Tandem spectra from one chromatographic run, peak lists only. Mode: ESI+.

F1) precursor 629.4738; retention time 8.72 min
strong (>30%): 629.477
medium (5-30%): 293.211 264.267
weak (<5%): 611.471 356.290 282.280 275.198 252.269 250.254 167.108

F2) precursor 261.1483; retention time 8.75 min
strong (>30%): 140.001 98.976
medium (5-30%): 191.062 177.043 160.037 160.000 159.029 141.005 116.987 99.981

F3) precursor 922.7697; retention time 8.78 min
strong (>30%): 922.771 837.683
medium (5-30%): 907.698 871.737 778.613 615.496 589.482 577.517
weak (<5%): 747.605 631.492

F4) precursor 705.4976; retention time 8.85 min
strong (>30%): 705.500
medium (5-30%): 672.628 579.358
weak (<5%): 703.380 673.618 647.562 525.900 453.218 327.078 184.072

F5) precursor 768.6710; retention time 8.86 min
strong (>30%): 768.667 495.405 467.371 184.072
medium (5-30%): 709.514 627.529 579.534 361.273 310.310
weak (<5%): 750.534

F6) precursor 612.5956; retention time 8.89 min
strong (>30%): 612.596
medium (5-30%): 577.514 307.300
weak (<5%): 492.368 313.275 288.239 283.263 264.268 67.054 57.068

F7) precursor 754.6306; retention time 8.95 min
strong (>30%): 672.626
medium (5-30%): 713.376
weak (<5%): 695.521 571.525 363.287

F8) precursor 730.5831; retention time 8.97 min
strong (>30%): 730.579
medium (5-30%): 672.624 264.267 184.073
weak (<5%): 728.333 712.586 362.244 339.283 282.275

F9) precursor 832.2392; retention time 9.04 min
strong (>30%): 832.240
medium (5-30%): 773.508 772.608 649.516 355.069 281.051 184.072
weak (<5%): 503.106 429.088 221.083

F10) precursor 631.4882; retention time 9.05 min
strong (>30%): 631.492
medium (5-30%): 293.212
weak (<5%): 629.500 629.470 613.628 613.591 349.240 275.201 265.269 264.269

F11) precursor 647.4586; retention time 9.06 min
strong (>30%): 647.458 278.284
medium (5-30%): 629.642 296.294 279.287 265.271 264.268
weak (<5%): 617.645 297.298 292.299

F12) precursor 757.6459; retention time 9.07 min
strong (>30%): 757.642
medium (5-30%): 675.644 634.650 184.072
weak (<5%): 699.604 613.884 552.506 368.387 284.295 59.063

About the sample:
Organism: Homo sapiens
Preparation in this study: Serum lipid extraction.
Material: serum
Method: LC-QTOF positive mode
Clinical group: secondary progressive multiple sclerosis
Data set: Metabolomics Workbench ST000688 - GNPS - Biomarkers for different types of Multiple Scelerosis (MS) (BMS vs SPMS lipidomics)
